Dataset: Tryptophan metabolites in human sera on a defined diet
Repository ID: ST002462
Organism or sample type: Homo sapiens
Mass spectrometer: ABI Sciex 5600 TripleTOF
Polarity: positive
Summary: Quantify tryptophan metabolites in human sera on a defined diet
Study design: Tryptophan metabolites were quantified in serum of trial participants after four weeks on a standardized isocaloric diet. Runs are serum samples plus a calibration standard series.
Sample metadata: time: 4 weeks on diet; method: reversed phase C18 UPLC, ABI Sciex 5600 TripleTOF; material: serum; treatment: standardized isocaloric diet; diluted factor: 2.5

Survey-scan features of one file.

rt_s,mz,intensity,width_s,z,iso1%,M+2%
773,219.163,1.8e2,18,-,-,-
773,395.217,1.8e2,18,-,-,-
773,291.230,1.6e2,18,-,-,-
773,123.128,1.4e2,18,-,-,-
773,187.080,1.4e2,16,-,-,-
773,235.158,1.2e2,23,-,-,-
773,103.965,1.1e2,18,-,-,-
775,373.301,1.1e3,9,-,-,-
775,351.326,8.6e2,16,2,29,-
775,124.976,6.8e2,23,-,-,-
775,98.969,6.4e2,23,-,-,-
775,395.349,6.3e2,9,-,-,-
775,124.098,6.2e2,28,-,-,-
775,217.129,6.0e2,32,-,-,-
775,214.203,5.6e2,14,-,-,-
775,305.193,5.6e2,9,-,-,-
775,108.090,5.3e2,41,-,-,-
775,53.016,5.1e2,23,-,-,-
775,370.303,4.7e2,21,2,39,-
775,455.322,4.0e2,14,-,-,-
775,316.262,3.5e2,23,-,-,-
775,349.231,3.4e2,41,-,-,-
775,173.097,3.2e2,32,-,-,-
775,126.973,3.2e2,25,-,-,-
775,69.998,2.9e2,85,-,-,-
775,269.206,2.3e2,41,-,-,-
775,344.329,2.2e2,21,-,-,-
775,183.156,2.1e2,16,-,-,-
775,323.223,2.1e2,39,-,-,-
775,395.289,2.0e2,30,-,-,-
775,90.514,2.0e2,23,-,-,-
775,367.343,1.9e2,23,-,-,-
775,70.996,1.3e2,23,-,-,-
775,149.109,1.0e2,18,-,-,-
780,366.271,9.6e2,23,-,-,-
780,329.270,8.4e2,16,-,-,-
780,209.213,6.8e2,11,-,-,-
780,163.128,6.6e2,16,-,-,-
780,267.190,5.8e2,14,-,-,-
780,276.264,4.2e2,14,-,-,-
780,239.228,4.0e2,16,-,-,-
780,177.146,3.7e2,16,-,-,-
780,221.215,3.3e2,16,-,-,-
780,450.416,3.2e2,21,-,-,-
780,200.186,3.1e2,25,-,-,-
780,136.125,2.8e2,30,-,-,-
780,227.190,2.7e2,18,-,-,-
780,295.225,2.5e2,57,-,-,-
780,199.117,1.7e2,60,-,-,-
780,213.134,1.4e2,41,-,-,-
780,247.197,1.3e2,16,-,-,-
780,327.218,1.2e2,21,-,-,-
780,121.112,1.2e2,25,-,-,-
784,459.347,9.8e2,9,-,-,-
784,431.316,7.0e2,11,-,-,-
784,352.289,6.9e2,16,-,-,-
784,335.261,4.6e2,16,-,-,-
787,426.309,8.8e2,21,-,-,-
789,249.212,1.1e3,14,-,-,-
789,447.331,9.3e2,16,-,-,-
789,153.143,8.9e2,14,-,-,-
789,254.277,6.4e2,23,-,-,-
789,491.364,6.1e2,25,-,-,-
789,371.311,5.3e2,14,-,-,-
789,291.192,4.3e2,39,-,-,-
789,443.320,4.0e2,9,-,-,-
789,227.226,3.4e2,30,-,-,-
789,135.130,3.4e2,21,-,-,-
789,309.167,2.0e2,25,-,-,-
789,123.092,1.8e2,55,-,-,-
789,169.104,1.5e2,18,-,-,-
791,353.236,7.8e2,12,-,-,-
791,421.274,7.3e2,16,-,-,-
791,439.321,6.4e2,12,-,-,-
791,237.174,4.3e2,16,-,-,-
791,363.263,2.7e2,16,-,-,-
791,279.127,2.6e2,34,-,-,-
791,334.351,2.5e2,14,-,-,-
791,309.204,2.4e2,23,-,-,-
794,213.171,6.8e2,9,-,-,-
794,181.178,6.5e2,14,-,-,-
794,359.268,6.4e2,16,-,-,-
794,199.191,3.9e2,9,-,-,-
794,255.225,3.5e2,21,-,-,-
794,253.170,3.4e2,14,-,-,-
794,295.223,3.1e2,16,-,-,-
794,381.787,2.9e2,9,-,-,-
794,304.261,2.8e2,16,-,-,-
794,267.225,2.8e2,25,-,-,-
794,282.279,2.3e2,12,-,-,-
794,301.177,2.3e2,28,-,-,-
794,315.216,2.1e2,34,-,-,-
794,395.256,1.7e2,25,-,-,-
794,271.219,1.7e2,21,-,-,-
794,485.376,1.3e2,14,-,-,-
794,321.285,1.3e2,14,-,-,-
796,363.296,4.5e2,14,-,-,-
796,337.277,4.5e2,14,-,-,-
796,241.208,3.4e2,25,-,-,-
796,452.433,3.4e2,7,-,-,-
796,265.210,3.2e2,41,-,-,-
796,351.222,3.0e2,28,-,-,-
796,297.277,2.7e2,18,-,-,-
796,266.207,2.6e2,32,-,-,-
796,371.362,2.5e2,25,-,-,-
796,331.232,2.3e2,9,-,-,-
796,270.310,1.6e2,69,-,-,-
796,371.148,1.2e2,28,-,-,-
796,289.212,1.2e2,21,-,-,-
798,171.119,1.1e3,7,-,-,-
798,239.190,8.9e2,14,-,-,-
798,355.307,8.0e2,18,-,-,-
798,373.320,7.5e2,14,-,-,-
798,149.075,4.4e2,16,-,-,-
798,309.242,4.3e2,16,-,-,-
798,125.107,3.9e2,23,-,-,-
798,409.311,3.4e2,39,-,-,-
798,332.244,2.8e2,21,-,-,-
800,243.238,4.9e2,11,-,-,-
800,223.136,3.6e2,9,-,-,-
800,321.243,2.4e2,32,-,-,-
800,414.287,2.1e2,25,-,-,-
800,355.153,2.0e2,30,-,-,-
800,215.149,1.7e2,30,-,-,-
800,473.418,1.7e2,34,-,-,-
803,453.397,1.0e3,9,-,-,-
803,423.289,7.7e2,11,-,-,-
803,263.230,6.9e2,11,-,-,-
803,470.429,6.7e2,9,-,-,-
803,447.402,6.1e2,23,1,33,-
803,445.388,4.8e2,34,-,-,-
803,307.225,4.5e2,21,-,-,-
803,367.344,3.8e2,25,-,-,-
803,319.231,3.8e2,16,-,-,-
803,481.372,2.2e2,16,-,-,-
803,442.358,2.1e2,23,-,-,-
803,409.275,1.8e2,23,-,-,-
805,281.205,8.9e2,16,-,-,-
805,172.151,8.0e2,11,-,-,-
805,473.879,6.7e2,11,-,-,-
805,483.355,6.1e2,14,-,-,-
805,155.122,5.5e2,14,-,-,-
805,298.309,3.5e2,16,-,-,-
805,212.188,2.7e2,21,-,-,-
805,333.245,2.7e2,55,-,-,-
805,251.229,2.6e2,48,-,-,-
805,323.261,2.3e2,34,-,-,-
805,375.266,2.1e2,14,-,-,-
805,323.188,1.6e2,23,-,-,-
805,139.125,1.5e2,41,-,-,-
807,451.862,1.0e3,18,-,-,-
807,409.367,8.7e2,9,-,-,-
807,443.350,8.6e2,14,1,26,-
807,308.256,8.0e2,11,-,-,-
807,429.430,7.9e2,11,-,-,-
807,465.366,5.2e2,23,-,-,-
807,408.334,4.9e2,11,-,-,-
807,255.262,4.3e2,14,-,-,-
807,194.137,4.2e2,16,-,-,-
807,463.394,3.7e2,21,-,-,-
807,333.316,3.3e2,12,-,-,-
807,498.875,3.3e2,11,-,-,-
807,170.136,3.2e2,16,-,-,-
807,477.418,3.2e2,30,-,-,-
807,276.264,3.1e2,18,-,-,-
807,426.396,2.9e2,9,-,-,-
807,277.173,2.8e2,21,-,-,-
807,405.316,2.3e2,21,-,-,-
807,291.229,2.3e2,37,-,-,-
807,279.231,1.9e2,21,-,-,-
807,153.106,1.9e2,18,-,-,-
810,415.325,6.5e2,18,-,-,-
810,388.794,5.5e2,12,-,-,-
810,455.429,4.7e2,11,-,-,-
810,312.291,4.7e2,21,-,-,-
810,349.227,4.0e2,23,-,-,-
810,347.261,3.4e2,12,-,-,-
810,365.275,2.6e2,46,-,-,-
810,325.279,2.5e2,34,-,-,-
810,396.286,1.7e2,14,-,-,-
812,373.319,9.9e2,12,-,-,-
812,430.355,9.4e2,11,-,-,-
812,387.320,8.2e2,12,-,-,-
812,211.135,5.6e2,12,-,-,-
812,251.192,5.0e2,21,-,-,-
812,353.204,4.7e2,9,-,-,-
812,355.287,4.2e2,16,-,-,-
812,385.813,3.6e2,9,-,-,-
812,159.154,2.9e2,87,-,-,-
812,384.365,2.7e2,32,-,-,-
812,165.181,1.9e2,21,-,-,-
814,453.304,9.7e2,14,-,-,-
814,293.244,9.7e2,14,-,-,-
814,489.420,5.3e2,21,-,-,-
814,498.406,5.1e2,11,-,-,-
814,275.231,4.5e2,25,-,-,-
814,289.286,4.2e2,12,-,-,-
814,311.259,3.9e2,23,-,-,-
814,385.359,3.6e2,30,-,-,-
814,265.278,1.7e2,14,-,-,-
817,67.033,9.1e2,44,-,-,-
817,366.277,8.6e2,16,-,-,-
817,212.224,8.0e2,11,-,-,-
817,364.328,6.4e2,23,-,-,-
817,335.263,5.8e2,14,-,-,-
817,52.021,5.8e2,30,-,-,-
817,351.259,5.6e2,37,-,-,-
817,269.243,5.5e2,11,-,-,-
817,200.187,4.4e2,34,-,-,-
817,427.301,3.6e2,16,-,-,-
817,405.389,3.3e2,32,-,-,-
817,378.309,3.0e2,25,-,-,-
817,329.277,2.9e2,28,-,-,-
817,285.239,2.9e2,11,-,-,-
817,324.327,2.3e2,23,-,-,-
817,327.250,1.9e2,28,-,-,-
817,251.154,1.4e2,16,-,-,-
819,449.346,9.3e2,11,-,-,-
819,317.265,8.5e2,18,-,-,-
819,441.353,6.6e2,44,-,-,-
819,361.318,6.2e2,11,-,-,-
819,255.224,5.0e2,9,-,-,-
819,340.326,4.9e2,28,-,-,-
819,455.356,4.7e2,11,-,-,-
819,461.380,3.8e2,18,-,-,-
819,423.401,3.5e2,37,-,-,-
819,365.239,3.4e2,11,-,-,-
819,207.197,3.4e2,18,-,-,-
819,405.385,3.2e2,14,-,-,-
819,394.309,2.2e2,18,-,-,-
819,242.239,1.9e2,16,-,-,-
819,307.224,1.9e2,18,-,-,-
821,494.891,8.3e2,11,-,-,-
821,214.204,6.8e2,9,-,-,-
821,437.320,4.9e2,16,-,-,-
821,469.896,4.8e2,9,2,34,-
821,55.045,4.6e2,25,-,-,-
821,447.879,4.6e2,11,-,-,-
821,341.348,3.3e2,57,-,-,-
821,299.294,2.8e2,32,-,-,-
821,337.210,2.4e2,14,-,-,-
821,435.402,2.3e2,30,-,-,-
821,425.306,2.3e2,16,-,-,-
821,424.337,1.4e2,16,-,-,-
823,362.347,9.8e2,14,-,-,-
823,266.203,9.4e2,9,-,-,-
823,211.193,7.8e2,14,-,-,-
823,227.191,7.1e2,16,-,-,-
823,193.179,7.0e2,9,-,-,-
823,198.207,5.8e2,9,-,-,-
823,431.438,5.4e2,11,-,-,-
823,179.162,5.0e2,11,-,-,-
823,298.300,4.5e2,16,-,-,-
823,197.175,4.5e2,11,-,-,-
823,208.193,4.0e2,9,-,-,-
823,175.166,3.8e2,11,-,-,-
823,191.163,3.8e2,14,-,-,-
823,334.350,3.1e2,9,-,-,-
823,163.165,3.1e2,18,-,-,-
823,351.292,2.8e2,14,-,-,-
823,343.374,2.7e2,16,-,-,-
823,161.149,2.4e2,37,-,-,-
823,363.296,2.3e2,23,-,-,-
823,361.283,2.2e2,28,-,-,-
823,305.247,1.9e2,23,-,-,-
823,350.298,1.6e2,34,-,-,-
823,123.128,1.5e2,23,-,-,-
826,339.326,8.7e2,37,2,36,-
826,406.325,7.8e2,14,-,-,-
826,104.116,6.4e2,16,-,-,-
826,209.177,5.6e2,16,-,-,-
826,291.682,4.1e2,14,-,-,-
826,181.177,3.6e2,46,-,-,-
826,357.345,3.4e2,16,-,-,-
826,173.151,3.1e2,14,-,-,-
826,349.831,3.0e2,37,2,54,-
826,95.093,2.7e2,57,-,-,-
826,121.112,1.7e2,28,-,-,-
828,237.212,2.8e2,23,-,-,-
830,397.359,8.7e2,7,-,-,-
830,169.140,2.8e2,9,-,-,-
833,255.261,9.4e2,14,-,-,-
833,282.311,7.6e2,16,-,-,-
833,446.333,7.5e2,16,-,-,-
833,414.841,6.6e2,16,-,-,-
833,237.249,6.0e2,7,-,-,-
833,345.321,5.0e2,18,-,-,-
833,351.328,5.0e2,32,2,55,-
833,486.365,5.0e2,16,-,-,-
833,278.242,4.4e2,11,-,-,-
833,267.204,4.0e2,14,-,-,-
833,449.417,3.2e2,46,-,-,-
833,347.333,3.2e2,16,-,-,-
833,145.136,2.2e2,46,-,-,-
833,301.177,2.2e2,16,-,-,-
833,360.335,2.1e2,18,-,-,-
833,347.262,1.8e2,41,-,-,-
833,265.209,1.8e2,16,-,-,-
833,369.285,1.1e2,25,-,-,-
835,381.272,9.1e2,11,-,-,-
835,445.371,7.3e2,16,-,-,-
835,393.343,6.2e2,53,-,-,-
835,284.293,4.5e2,12,-,-,-
835,456.672,4.5e2,14,-,-,-
835,379.304,4.3e2,25,-,-,-
835,471.682,4.3e2,9,-,-,-
835,223.194,3.8e2,18,-,-,-
835,440.343,3.6e2,23,-,-,-
835,469.696,3.5e2,11,-,-,-
835,447.331,3.3e2,14,-,-,-
835,407.328,3.0e2,30,-,-,-
835,343.173,2.9e2,11,-,-,-
835,421.384,2.8e2,30,-,-,-
835,335.334,2.4e2,44,-,-,-
835,411.388,2.3e2,30,-,-,-
835,279.128,1.2e2,21,-,-,-
837,184.093,7.6e2,16,-,-,-
837,307.299,5.9e2,14,-,-,-
837,379.257,5.8e2,9,-,-,-
837,498.921,5.7e2,11,-,-,-
837,240.127,5.1e2,9,-,-,-
837,204.160,5.0e2,9,-,-,-
837,313.275,4.7e2,11,-,-,-
837,313.311,4.1e2,23,-,-,-
837,455.018,3.1e2,14,-,-,-
837,294.248,2.9e2,28,-,-,-
837,495.466,2.8e2,25,-,-,-
837,315.213,1.9e2,9,-,-,-
837,339.385,1.3e2,16,-,-,-
840,479.885,8.0e2,16,-,-,-
840,441.993,7.1e2,9,-,-,-
840,194.137,6.3e2,14,-,-,-
840,446.371,6.0e2,23,-,-,-
840,415.205,5.3e2,11,-,-,-
840,334.254,5.1e2,16,-,-,-
840,485.419,4.4e2,14,-,-,-
840,476.903,4.1e2,11,-,-,-
840,477.409,4.0e2,14,-,-,-
840,109.111,3.9e2,44,-,-,-
840,371.234,3.2e2,9,-,-,-
840,171.119,2.7e2,11,-,-,-
840,386.351,2.2e2,21,-,-,-
840,125.107,2.0e2,18,-,-,-
840,136.075,1.7e2,37,-,-,-
840,213.207,1.3e2,18,-,-,-
840,143.973,1.3e2,28,-,-,-
842,327.293,4.4e2,11,-,-,-
842,349.280,1.6e2,23,-,-,-
844,257.205,9.7e2,14,-,-,-
844,443.867,8.9e2,7,-,-,-
844,253.245,4.3e2,14,-,-,-
844,203.187,2.7e2,57,-,-,-
844,389.316,2.3e2,32,-,-,-
844,305.272,1.4e2,14,-,-,-
846,353.275,7.4e2,11,-,-,-
846,424.356,6.4e2,12,-,-,-
846,226.242,5.8e2,11,-,-,-
846,483.385,3.5e2,14,-,-,-
846,405.423,2.4e2,46,-,-,-
846,405.317,1.7e2,11,-,-,-
846,247.220,1.4e2,23,-,-,-
849,276.667,6.4e2,9,-,-,-
849,277.666,2.8e2,9,-,-,-
849,499.330,1.5e2,14,-,-,-
851,277.212,6.0e2,7,-,-,-
853,421.848,1.1e3,9,2,41,-
853,269.240,8.2e2,7,-,-,-
853,335.314,6.8e2,9,-,-,-
853,490.700,6.2e2,9,3,60,-
853,336.318,5.6e2,14,-,-,-
853,334.291,4.8e2,16,-,-,-
853,305.193,4.1e2,16,-,-,-
853,163.092,4.1e2,14,-,-,-
853,489.047,3.5e2,14,-,-,-
853,413.838,3.3e2,9,-,-,-
853,471.405,3.0e2,11,-,-,-
853,411.357,2.6e2,16,-,-,-
853,453.366,2.5e2,25,-,-,-
853,373.272,2.2e2,21,-,-,-
853,123.110,1.7e2,14,-,-,-
856,313.273,9.1e2,14,-,-,-
856,467.422,6.4e2,16,-,-,-
856,429.388,4.5e2,11,-,-,-
856,400.332,2.6e2,11,-,-,-
856,351.346,2.5e2,21,-,-,-
856,381.302,2.2e2,16,-,-,-
856,355.153,1.4e2,34,-,-,-
856,405.388,1.4e2,18,-,-,-
856,362.311,1.4e2,12,-,-,-
856,398.815,1.4e2,21,-,-,-
856,373.355,1.2e2,25,-,-,-
856,115.123,9.7e1,9,-,-,-
858,391.405,7.9e2,16,1,31,-
858,214.203,7.7e2,14,-,-,-
858,197.174,2.9e2,7,-,-,-
858,383.340,2.7e2,37,-,-,-
858,431.991,2.2e2,16,-,-,-
858,409.419,1.7e2,18,-,-,-
858,184.190,1.3e2,11,-,-,-
858,310.346,1.2e2,18,-,-,-
